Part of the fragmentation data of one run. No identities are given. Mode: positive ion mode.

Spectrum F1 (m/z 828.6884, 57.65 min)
95.0852 [21] 104.1061 [24] 124.9992 [21] 146.9813 [31] 184.0721 [999] 185.0759 [108] 264.2674 [40] 282.2782 [76] 300.2890 [72] 309.2771 [219]
318.2978 [29] 630.6146 [39] 645.4786 [43] 648.6266 [221]

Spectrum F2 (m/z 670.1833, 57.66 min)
147.0654 [41] 149.0442 [558] 167.0545 [91] 221.0833 [392] 225.0419 [409] 239.0938 [198] 266.9978 [69] 281.0501 [165] 283.2620 [609] 284.2654 [516]
285.0084 [436] 299.0604 [210] 311.2931 [552] 312.2963 [576] 313.3001 [45] 324.9852 [110] 341.0164 [679] 342.9953 [69] 355.0683 [260] 359.0271 [999]
400.9831 [149] 418.9935 [87]

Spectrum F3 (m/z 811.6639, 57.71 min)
183.9963 [999] 185.0240 [78] 627.5649 [106] 793.6479 [32] 794.7061 [145]

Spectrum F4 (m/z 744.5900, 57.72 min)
184.0268 [999] 480.3704 [20] 504.3934 [84] 603.5873 [595] 684.5466 [143] 685.5555 [97]

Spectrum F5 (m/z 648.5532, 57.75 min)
203.1758 [21] 264.2210 [138] 265.2982 [40] 269.1502 [53] 282.2396 [199] 287.1956 [143] 300.2614 [266] 327.2994 [833] 361.2466 [109] 366.4156 [45]
390.4684 [25] 408.4028 [69] 592.5153 [28] 603.6614 [61] 612.7441 [48] 613.5547 [162] 630.6740 [559] 631.5801 [999]

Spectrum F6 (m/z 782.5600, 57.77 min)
146.9810 [276] 184.0722 [999] 577.5147 [83] 598.5502 [411] 599.5554 [570] 722.5413 [400] 723.4439 [69] 723.5532 [575]

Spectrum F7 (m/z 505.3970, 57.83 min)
181.1770 [56] 235.0728 [66] 281.0626 [68] 283.0883 [142] 393.4612 [51] 400.7923 [58] 405.2622 [51] 417.1309 [128] 431.3672 [63] 444.9306 [58]
445.6887 [94] 447.2050 [110] 449.3276 [55] 455.4492 [55] 459.4667 [90] 460.4134 [314] 461.5666 [56] 463.3759 [55] 469.4772 [88] 487.4412 [999]
488.3947 [203] 496.7256 [177]

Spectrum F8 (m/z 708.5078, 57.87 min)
184.0722 [82] 185.0757 [28] 439.2009 [40] 495.2632 [605] 551.3251 [999] 607.3877 [661] 663.4490 [151]

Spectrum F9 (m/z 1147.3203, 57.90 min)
267.0386 [36] 280.9766 [73] 282.0138 [39] 325.1119 [32] 341.0716 [78] 342.1483 [46] 343.0482 [30] 355.0450 [208] 356.0510 [100] 357.1148 [75]
371.2102 [43] 373.0991 [30] 429.1000 [199] 430.1070 [136] 431.1241 [117] 445.1467 [37] 503.0858 [64] 504.1530 [53] 505.1972 [48] 1097.1887 [57]
1111.7946 [88] 1113.2095 [999]

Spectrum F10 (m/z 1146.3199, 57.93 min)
251.0239 [20] 267.0627 [33] 281.0340 [106] 324.9872 [21] 341.1092 [106] 355.1063 [294] 371.1128 [90] 429.1100 [371] 445.2535 [76] 503.1185 [111]
577.2708 [28] 1095.1414 [35] 1109.5537 [48] 1111.1753 [999]

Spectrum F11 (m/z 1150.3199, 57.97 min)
266.9996 [41] 281.0622 [94] 327.0335 [42] 342.0688 [54] 343.0471 [56] 355.0843 [142] 356.0814 [109] 357.1199 [181] 358.0491 [52] 429.1351 [105]
430.1311 [192] 431.1424 [201] 432.2271 [60] 446.1299 [50] 447.1504 [58] 503.2079 [54] 505.1774 [85] 507.2125 [55] 1098.8597 [54] 1113.4238 [64]
1114.4733 [271] 1115.3269 [999]

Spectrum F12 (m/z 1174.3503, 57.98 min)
264.9991 [69] 267.0100 [250] 281.0915 [353] 282.0161 [60] 325.0020 [177] 327.0008 [56] 341.0643 [250] 342.1267 [227] 355.1658 [961] 356.0559 [461]
371.2201 [258] 429.1189 [999] 430.1192 [435] 445.1826 [387] 446.1130 [114] 503.1796 [384] 504.2466 [415] 651.2694 [110] 890.4586 [80] 1095.9437 [165]
1112.1675 [783] 1158.0212 [96]

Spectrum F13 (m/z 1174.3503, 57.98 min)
250.9914 [41] 266.9122 [113] 281.0010 [286] 324.9948 [69] 326.9406 [33] 340.9801 [279] 341.7070 [31] 355.0514 [838] 371.1663 [156] 415.2965 [42]
429.0787 [999] 445.1303 [177] 503.1313 [410] 519.2557 [66] 577.0239 [43] 651.2552 [65] 889.2855 [22] 1094.0106 [26] 1095.3766 [57] 1109.4705 [39]
1111.1777 [327] 1111.9071 [28]

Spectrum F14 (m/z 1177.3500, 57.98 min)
267.0554 [254] 281.1328 [331] 282.1358 [538] 283.0652 [166] 341.1585 [405] 342.3006 [262] 355.1692 [999] 356.1191 [881] 357.0750 [556] 358.2311 [389]
429.2233 [960] 430.1979 [845] 431.2408 [324] 432.1609 [321] 446.1766 [189] 447.1942 [218] 503.1332 [326] 504.2255 [273] 505.1856 [338] 578.7363 [169]
580.5089 [183] 1114.4117 [879]

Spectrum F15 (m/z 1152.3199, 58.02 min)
129.8277 [709] 143.1376 [648] 144.8711 [721] 166.0044 [713] 184.0723 [667] 250.8445 [668] 281.2555 [669] 314.7207 [740] 347.3676 [855] 424.3922 [743]
437.6653 [664] 459.3760 [749] 492.1653 [742] 549.3759 [628] 612.1121 [671] 617.4506 [832] 689.7219 [999] 784.5668 [631] 818.8856 [678] 1022.2994 [760]
1080.4868 [787] 1137.2065 [855]

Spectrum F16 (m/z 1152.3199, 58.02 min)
280.9786 [52] 343.0050 [45] 355.1656 [54] 356.1238 [73] 357.0668 [108] 359.1050 [68] 429.1688 [104] 430.1048 [83] 431.1185 [149] 432.1535 [94]
433.1000 [134] 507.1096 [52] 1116.4203 [227] 1117.2903 [999]

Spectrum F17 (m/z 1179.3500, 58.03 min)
266.9348 [248] 281.0516 [330] 282.0630 [204] 282.8820 [194] 328.2545 [232] 342.1724 [400] 355.1128 [926] 356.1149 [394] 357.0766 [747] 358.0767 [500]
359.0989 [430] 373.1122 [239] 429.1414 [716] 430.1446 [618] 431.1147 [655] 432.1315 [519] 434.2535 [227] 505.1834 [399] 579.2796 [241] 593.3430 [170]
655.2267 [166] 1116.2830 [999]

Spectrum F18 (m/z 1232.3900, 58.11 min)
342.9639 [210] 368.3396 [224] 558.7581 [274] 574.1917 [471] 622.3205 [243] 772.6750 [292] 810.6035 [327] 813.7610 [251] 821.5961 [179] 834.7510 [330]
838.6050 [355] 868.5018 [384] 917.8038 [279] 929.8125 [459] 941.7468 [210] 947.9763 [218] 986.5432 [176] 1150.9467 [219] 1169.8304 [999] 1174.8152 [212]
1213.9852 [960] 1215.1464 [297]

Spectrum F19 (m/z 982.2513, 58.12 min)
250.9447 [98] 266.9361 [430] 280.9777 [455] 325.0818 [108] 341.1061 [505] 342.0160 [108] 355.0885 [959] 371.0673 [999] 375.1816 [302] 415.0368 [60]
429.1370 [607] 445.1083 [959] 519.1996 [336] 593.4249 [84] 640.6873 [57] 729.6698 [60] 821.9547 [107] 835.6572 [89] 922.4258 [79] 923.0635 [91]
963.9132 [108] 965.0183 [203]

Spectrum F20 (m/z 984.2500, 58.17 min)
224.9625 [270] 266.9081 [399] 281.0955 [647] 341.0534 [608] 342.9843 [603] 355.1463 [657] 356.1973 [543] 357.1350 [427] 371.0829 [999] 372.1227 [553]
373.1702 [663] 429.1169 [306] 431.1533 [556] 445.2535 [800] 446.1316 [509] 447.1311 [608] 505.1239 [337] 811.6552 [407] 923.9358 [281] 940.9485 [513]
966.0703 [877] 966.9298 [395]

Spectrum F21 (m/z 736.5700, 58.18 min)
124.9992 [26] 184.0722 [999] 185.0759 [246] 186.0766 [97] 266.2827 [82] 294.3137 [131] 736.5666 [28]

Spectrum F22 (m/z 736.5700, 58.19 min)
184.0083 [999] 185.0011 [296] 186.0227 [115] 294.3238 [50]

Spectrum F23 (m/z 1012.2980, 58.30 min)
249.0851 [49] 267.0443 [146] 280.9902 [296] 341.1365 [177] 355.1675 [490] 361.3040 [59] 371.1769 [118] 415.1172 [97] 429.1236 [999] 445.2400 [98]
503.1545 [865] 519.2161 [64] 651.7352 [56] 725.2699 [63] 826.1974 [55] 947.2887 [79] 953.0996 [52] 956.7505 [62] 962.6190 [359] 963.3706 [680]
977.2522 [511] 994.9331 [56]

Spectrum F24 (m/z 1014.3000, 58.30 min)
221.1279 [48] 267.0000 [54] 281.1026 [218] 282.0865 [71] 341.0290 [97] 342.0779 [80] 355.0999 [158] 357.0490 [170] 371.1032 [48] 416.1202 [48]
429.1539 [369] 430.1945 [211] 431.2393 [216] 445.1994 [136] 503.2105 [97] 504.2304 [155] 505.1806 [265] 521.2859 [64] 965.1929 [999] 979.3712 [267]
987.7028 [56] 995.9532 [99]

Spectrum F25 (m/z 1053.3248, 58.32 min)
311.3770 [222] 365.2833 [225] 402.2722 [264] 452.2443 [305] 506.2672 [243] 513.4124 [322] 621.6429 [243] 623.3179 [501] 663.6785 [385] 701.6686 [363]
773.7709 [672] 810.7822 [347] 811.6772 [364] 818.3375 [498] 836.9962 [405] 849.7906 [248] 992.0652 [277] 993.7996 [521] 1008.7452 [400] 1017.8290 [401]
1034.7433 [587] 1035.7219 [999]

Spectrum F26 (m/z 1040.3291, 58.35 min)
267.9335 [196] 281.0920 [705] 282.1447 [385] 324.9617 [138] 340.9707 [420] 342.0339 [321] 343.0437 [137] 343.6805 [175] 355.0670 [478] 371.1017 [338]
429.1887 [999] 430.1512 [916] 445.3759 [254] 503.1428 [665] 504.1013 [771] 700.6306 [136] 852.0496 [137] 858.8162 [138] 922.0145 [141] 964.3718 [637]
992.5211 [135] 1022.9435 [160]

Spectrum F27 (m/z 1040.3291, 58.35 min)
267.1585 [58] 281.0563 [494] 325.0474 [74] 341.0335 [381] 355.0737 [572] 358.8925 [58] 371.1858 [208] 429.1649 [999] 430.1772 [48] 445.2455 [248]
464.1243 [42] 502.5400 [132] 503.2746 [968] 519.2789 [66] 645.5771 [59] 651.1987 [92] 681.2048 [47] 716.3400 [57] 963.3484 [298] 964.2242 [44]
977.2013 [317] 1022.8876 [50]

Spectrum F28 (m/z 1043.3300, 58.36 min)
249.0808 [135] 281.1812 [547] 282.1194 [319] 283.2940 [175] 342.0031 [123] 343.2694 [183] 355.1059 [492] 356.1464 [398] 429.1816 [588] 430.2512 [804]
431.2128 [769] 432.2070 [480] 446.2165 [174] 447.1056 [147] 504.1653 [276] 505.2307 [618] 506.2466 [386] 738.3627 [150] 788.4874 [196] 966.2888 [999]
980.4258 [599] 1025.0500 [470]

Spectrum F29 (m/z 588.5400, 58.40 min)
95.0855 [23] 100.1114 [31] 217.1667 [24] 250.2508 [121] 261.9922 [29] 262.2514 [999] 270.1718 [21] 280.2617 [155] 283.2619 [35] 294.2773 [23]

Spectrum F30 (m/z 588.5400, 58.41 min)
250.2433 [29] 262.2545 [714] 263.1508 [24] 264.3286 [21] 280.3477 [69] 283.3377 [47] 313.3361 [221] 314.3192 [343] 489.4529 [23] 493.5433 [24]
525.5661 [24] 528.4183 [44] 552.6310 [28] 553.5787 [639] 554.3464 [53] 558.7237 [183] 569.2828 [23] 570.6015 [999] 571.5399 [596] 573.2515 [29]

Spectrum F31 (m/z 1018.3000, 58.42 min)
1017.3893 [169] 1018.3262 [999]

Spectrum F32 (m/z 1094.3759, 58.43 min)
444.6789 [161] 494.4975 [217] 564.0970 [170] 672.9591 [174] 706.7071 [175] 809.8468 [403] 829.1166 [206] 833.8846 [170] 838.7985 [162] 853.9943 [173]
872.3301 [178] 946.7292 [174] 960.2179 [193] 965.9269 [214] 978.9059 [344] 992.3453 [164] 1021.4556 [355] 1035.9077 [270] 1037.0342 [197] 1037.9670 [238]
1076.9669 [999] 1077.9888 [677]

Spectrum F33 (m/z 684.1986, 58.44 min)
147.0647 [26] 149.0441 [301] 167.0546 [56] 207.0312 [24] 221.0832 [370] 223.0623 [64] 225.0417 [310] 239.0937 [194] 266.9974 [37] 281.0497 [126]
285.0082 [221] 295.1016 [30] 299.0603 [167] 324.9851 [27] 341.0163 [639] 355.0682 [596] 359.0269 [999] 400.9830 [110] 415.0349 [28] 418.9934 [68]
429.0867 [353] 475.0013 [53]

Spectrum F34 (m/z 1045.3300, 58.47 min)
281.1221 [390] 342.1357 [167] 343.2809 [233] 355.2326 [185] 357.1003 [313] 430.1931 [586] 432.3244 [319] 433.2007 [230] 446.2370 [207] 503.2261 [417]
505.1768 [246] 506.3224 [174] 507.1571 [327] 564.2628 [210] 735.6421 [235] 788.3438 [246] 926.5895 [230] 967.0690 [275] 968.2811 [999] 987.6200 [193]
1002.9640 [207] 1027.2953 [327]

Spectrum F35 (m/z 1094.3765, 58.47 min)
323.2510 [354] 586.6631 [319] 588.7802 [300] 679.5416 [515] 686.6052 [360] 767.8950 [458] 768.5752 [404] 780.6959 [356] 782.7062 [380] 785.2816 [341]
788.7391 [459] 828.8796 [429] 836.5353 [346] 850.6406 [391] 925.8745 [277] 1022.0348 [676] 1034.1638 [661] 1034.9496 [350] 1050.9889 [409] 1058.2498 [400]
1075.9736 [905] 1076.9728 [999]

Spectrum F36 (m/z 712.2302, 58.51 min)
266.2333 [999] 294.2329 [250] 341.1412 [92] 355.0731 [198] 371.1225 [83] 429.0609 [948] 439.3734 [303] 473.3254 [75] 483.4138 [74] 551.6730 [179]
565.8346 [102] 587.7258 [88] 591.6838 [157] 593.0477 [534] 613.7386 [187] 652.7562 [89] 653.5986 [224] 665.9160 [119] 667.3806 [236] 693.8009 [284]
694.7062 [327] 695.5554 [171]

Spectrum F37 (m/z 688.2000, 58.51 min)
149.0442 [440] 151.0407 [202] 221.0831 [325] 223.0791 [275] 225.0418 [275] 227.0378 [285] 287.0051 [227] 341.0160 [205] 342.0169 [237] 343.0142 [674]
344.0146 [259] 345.0126 [238] 356.0687 [208] 357.0660 [588] 358.0659 [251] 359.0311 [335] 360.0275 [364] 361.0242 [999] 362.0241 [422] 363.0213 [434]
431.0850 [270] 433.0832 [253]

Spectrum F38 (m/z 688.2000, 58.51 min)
221.0749 [22] 223.0977 [27] 341.1163 [56] 342.0529 [67] 343.0239 [138] 344.0084 [71] 345.0048 [58] 355.0577 [48] 356.1089 [67] 357.0773 [175]
358.0666 [91] 359.0841 [99] 429.1238 [162] 430.1357 [249] 431.1289 [999] 432.1312 [592] 433.1019 [845] 447.2697 [22] 449.2539 [23] 653.6812 [23]
655.1602 [20] 671.5316 [166]

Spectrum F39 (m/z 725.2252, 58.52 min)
93.0012 [57] 95.0848 [87] 99.0581 [59] 109.9668 [56] 120.9657 [135] 134.8813 [60] 146.9812 [999] 164.0074 [101] 228.2557 [72] 229.9636 [65]
388.3219 [69] 507.0792 [75] 542.4824 [167] 579.5321 [259] 600.5596 [108] 601.5108 [311] 670.1787 [67]

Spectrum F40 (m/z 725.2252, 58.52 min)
361.3050 [86] 362.2502 [43] 364.2134 [273] 365.2495 [215] 386.3057 [49] 426.3150 [34] 577.6055 [41] 578.5751 [55] 579.6309 [103] 600.6053 [199]
601.5557 [999] 605.6299 [30] 624.5603 [36] 627.5927 [118] 666.5452 [106] 679.7263 [24] 680.5693 [48] 681.5568 [293] 682.5182 [166] 706.7806 [61]
707.6697 [103]

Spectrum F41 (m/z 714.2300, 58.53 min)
281.0792 [299] 283.2314 [831] 294.3257 [266] 309.3443 [999] 311.1691 [234] 380.3460 [211] 429.1459 [322] 430.4782 [397] 431.2372 [724] 440.3827 [266]
468.3451 [189] 505.2146 [306] 564.0831 [169] 593.4856 [155] 595.1475 [458] 599.7432 [168] 626.7863 [162] 669.4464 [211] 671.6940 [173] 695.7351 [558]
696.7690 [980] 697.6166 [545]

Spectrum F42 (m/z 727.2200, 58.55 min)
163.9480 [160] 363.3264 [340] 364.4005 [473] 365.2697 [450] 390.3597 [234] 401.3094 [130] 414.4964 [130] 415.3390 [356] 453.3523 [339] 454.3235 [247]
580.6045 [155] 581.7021 [255] 586.6478 [280] 601.7527 [158] 602.5443 [741] 603.5537 [999] 607.7979 [152] 629.7126 [433] 682.3551 [168] 683.5948 [947]
684.5256 [899] 709.7233 [421]

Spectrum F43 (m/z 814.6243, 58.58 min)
184.0005 [999] 184.9985 [131] 186.0031 [46] 629.5795 [301] 753.5380 [20] 754.6589 [93] 755.6350 [32] 795.8140 [39] 796.7428 [64]

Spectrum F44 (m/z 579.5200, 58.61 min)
123.0497 [71] 135.0223 [94] 136.0338 [76] 137.0858 [80] 151.1217 [89] 165.1410 [76] 239.1761 [441] 240.1787 [437] 241.1920 [130] 247.1669 [134]
248.1993 [207] 265.1801 [727] 266.2002 [999] 267.1978 [336] 313.2874 [101] 314.2403 [204] 315.2719 [81] 321.3040 [110] 322.2187 [172] 323.3116 [110]
504.5242 [92] 505.5074 [142]

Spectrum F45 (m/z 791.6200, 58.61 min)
124.9992 [35] 184.0723 [999] 185.0760 [303] 186.0766 [218] 187.0799 [22]

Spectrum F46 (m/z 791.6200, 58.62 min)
184.0197 [999] 185.0276 [384] 186.0283 [240] 187.0383 [28] 650.5662 [79] 732.6741 [32] 747.6056 [22] 748.6565 [90]

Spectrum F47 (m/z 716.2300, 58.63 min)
184.0789 [151] 283.3189 [67] 284.2642 [68] 310.3409 [81] 339.2800 [241] 355.1928 [35] 364.2759 [340] 378.2638 [999] 379.1767 [36] 392.4644 [67]
575.5872 [276] 609.4629 [95] 618.6298 [38] 627.4747 [115] 628.4895 [37] 653.6632 [87] 655.9937 [51] 657.5787 [37] 669.4708 [56] 697.8378 [114]
698.6631 [342] 699.5981 [93]

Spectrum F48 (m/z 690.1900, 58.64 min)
149.0441 [532] 151.0407 [370] 221.0827 [376] 223.0794 [514] 225.0429 [240] 227.0377 [422] 241.0898 [201] 287.0052 [227] 343.0134 [584] 344.0136 [508]
345.0117 [798] 357.0657 [544] 358.0667 [497] 359.0628 [609] 360.0338 [259] 360.0575 [262] 361.0244 [923] 362.0241 [788] 363.0221 [999] 364.0217 [370]
365.0188 [221] 433.0807 [395]

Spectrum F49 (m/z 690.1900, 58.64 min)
223.1490 [26] 340.9644 [30] 342.9632 [98] 343.9919 [67] 344.9999 [123] 346.0112 [59] 346.9215 [27] 357.0303 [111] 358.1287 [109] 359.0305 [168]
360.0501 [61] 361.1327 [49] 430.0866 [58] 431.0854 [395] 432.0580 [438] 433.0490 [999] 434.0478 [404] 435.0648 [458] 656.9966 [34] 671.7064 [26]
672.6876 [127] 673.6377 [53]

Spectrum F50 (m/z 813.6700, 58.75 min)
183.9983 [999] 185.0070 [144] 185.9866 [36] 628.5948 [123] 629.5834 [59] 630.6255 [26] 752.5657 [58] 753.5922 [356] 754.5601 [193] 794.7286 [60]
795.7019 [153]

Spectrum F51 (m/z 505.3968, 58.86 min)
170.0603 [54] 281.0834 [146] 282.0837 [61] 283.0858 [173] 307.1019 [62] 341.2729 [100] 375.3805 [70] 406.2520 [63] 417.1437 [114] 428.6951 [55]
429.3231 [59] 442.2705 [74] 443.4909 [78] 445.3249 [170] 446.6550 [87] 447.2982 [300] 459.3000 [63] 460.3175 [150] 463.4988 [79] 487.2863 [999]
488.2763 [135] 489.1599 [82]

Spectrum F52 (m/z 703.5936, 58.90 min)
124.9993 [24] 184.0722 [999] 313.2720 [39] 314.2754 [32] 339.2878 [243] 340.2913 [328] 364.2580 [59] 365.2657 [34]

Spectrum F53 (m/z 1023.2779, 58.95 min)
377.2271 [249] 399.3649 [271] 473.1959 [319] 506.5274 [285] 539.3734 [273] 579.2993 [302] 709.8400 [246] 785.7556 [302] 787.7296 [282] 809.5758 [298]
813.9172 [267] 840.8937 [247] 860.7802 [266] 861.8438 [273] 877.8658 [290] 881.8114 [343] 923.9436 [298] 966.2018 [508] 1005.0259 [736] 1006.0247 [999]
1006.8005 [449] 1014.7285 [283]

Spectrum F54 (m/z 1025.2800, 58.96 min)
221.0663 [146] 294.1268 [164] 452.2929 [156] 605.3846 [176] 620.1368 [169] 690.3220 [242] 797.7900 [296] 800.5371 [225] 810.7169 [148] 867.9642 [194]
911.9135 [214] 938.8909 [142] 951.8929 [141] 964.8806 [292] 967.1532 [201] 979.6307 [141] 990.0238 [224] 991.7556 [149] 994.0134 [221] 1006.9060 [769]
1007.8514 [999] 1008.5784 [150]

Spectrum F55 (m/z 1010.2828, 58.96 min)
266.9364 [291] 281.0936 [350] 340.9780 [282] 355.0903 [999] 371.1134 [687] 375.2013 [122] 403.3134 [167] 429.0820 [576] 432.3028 [185] 445.2043 [571]
503.2675 [150] 519.1763 [345] 727.5887 [156] 728.5330 [276] 734.6826 [146] 750.7010 [131] 756.7018 [171] 789.6520 [127] 921.9994 [126] 947.9528 [139]
992.0497 [708] 992.9456 [312]

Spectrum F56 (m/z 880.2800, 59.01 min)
163.0595 [50] 223.0618 [28] 237.0778 [999] 238.0784 [249] 239.0743 [218] 311.0961 [48] 312.0968 [23] 313.0949 [21]

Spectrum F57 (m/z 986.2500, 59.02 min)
281.0810 [465] 282.1245 [367] 282.9492 [596] 341.0538 [271] 343.0639 [449] 355.0568 [588] 356.0993 [648] 357.0935 [759] 358.2341 [372] 371.1505 [386]
373.1790 [999] 374.1984 [326] 375.1754 [303] 429.1453 [329] 430.0593 [379] 431.1036 [351] 446.1425 [732] 447.1286 [528] 448.2805 [379] 449.0938 [417]
521.1862 [267] 522.2209 [293]

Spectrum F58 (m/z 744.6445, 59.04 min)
184.0443 [524] 504.4636 [35] 603.6028 [999] 604.5858 [26] 684.6073 [97] 685.5958 [121] 726.7335 [78]

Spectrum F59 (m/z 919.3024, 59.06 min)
354.1690 [220] 543.3591 [204] 562.5612 [354] 575.6508 [444] 576.7432 [565] 585.4657 [558] 586.7567 [359] 635.6157 [219] 637.8263 [216] 734.7007 [379]
757.7338 [312] 777.8014 [287] 786.8383 [216] 797.0940 [233] 832.8135 [308] 834.2819 [554] 834.8882 [788] 857.8676 [211] 860.9500 [226] 861.8148 [240]
901.2194 [599] 901.9294 [999]

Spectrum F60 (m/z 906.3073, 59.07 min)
237.2409 [117] 281.0059 [150] 355.0684 [345] 429.0255 [504] 504.5029 [85] 506.3938 [172] 507.4684 [83] 548.5109 [85] 621.5126 [88] 720.7053 [102]
721.6737 [162] 821.7461 [130] 824.8187 [215] 829.2524 [999] 842.9224 [227] 843.7648 [93] 845.7235 [205] 846.7733 [164] 847.6251 [149] 887.8385 [369]
888.7134 [377] 889.7463 [204]

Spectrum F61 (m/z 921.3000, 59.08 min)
422.2926 [117] 578.6498 [140] 587.6544 [110] 631.5029 [126] 665.5310 [297] 735.6326 [137] 775.4458 [224] 785.6508 [873] 810.7474 [437] 811.7985 [145]
820.6915 [123] 823.3843 [111] 832.9376 [214] 836.0680 [266] 836.6971 [999] 842.1962 [117] 846.4830 [150] 858.8022 [111] 861.6918 [372] 876.7773 [229]
885.9332 [147] 903.6692 [759]

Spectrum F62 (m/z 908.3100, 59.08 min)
306.1038 [223] 341.0823 [233] 355.1950 [158] 371.1519 [254] 429.1703 [369] 431.1570 [175] 445.1368 [159] 653.6656 [118] 723.6191 [187] 812.9016 [124]
821.7274 [152] 823.8275 [217] 826.7235 [197] 827.8234 [167] 831.1300 [999] 844.8690 [258] 847.6635 [222] 848.6327 [238] 849.6907 [311] 875.8308 [116]
889.8196 [378] 890.7546 [702]

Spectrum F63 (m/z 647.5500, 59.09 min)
189.0673 [47] 190.1397 [36] 203.1103 [75] 204.1469 [86] 259.1995 [32] 260.2469 [37] 269.1998 [127] 270.2849 [159] 271.2174 [66] 287.1963 [419]
288.2027 [620] 289.2286 [349] 341.2980 [251] 342.3198 [500] 343.3066 [354] 361.2863 [74] 362.2802 [145] 363.2824 [97] 591.4199 [31] 628.6722 [44]
629.5744 [999] 630.5920 [42]

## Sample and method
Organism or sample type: Mus musculus
Acquired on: LTQ Orbitrap Velos
Study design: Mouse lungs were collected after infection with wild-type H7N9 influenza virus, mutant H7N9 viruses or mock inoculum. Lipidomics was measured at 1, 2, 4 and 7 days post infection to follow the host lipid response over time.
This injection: time: 4 days; material: lung; treatment: mock infection (PBS); method: lipidomics LC-MS/MS positive mode, LTQ Orbitrap Velos
Title: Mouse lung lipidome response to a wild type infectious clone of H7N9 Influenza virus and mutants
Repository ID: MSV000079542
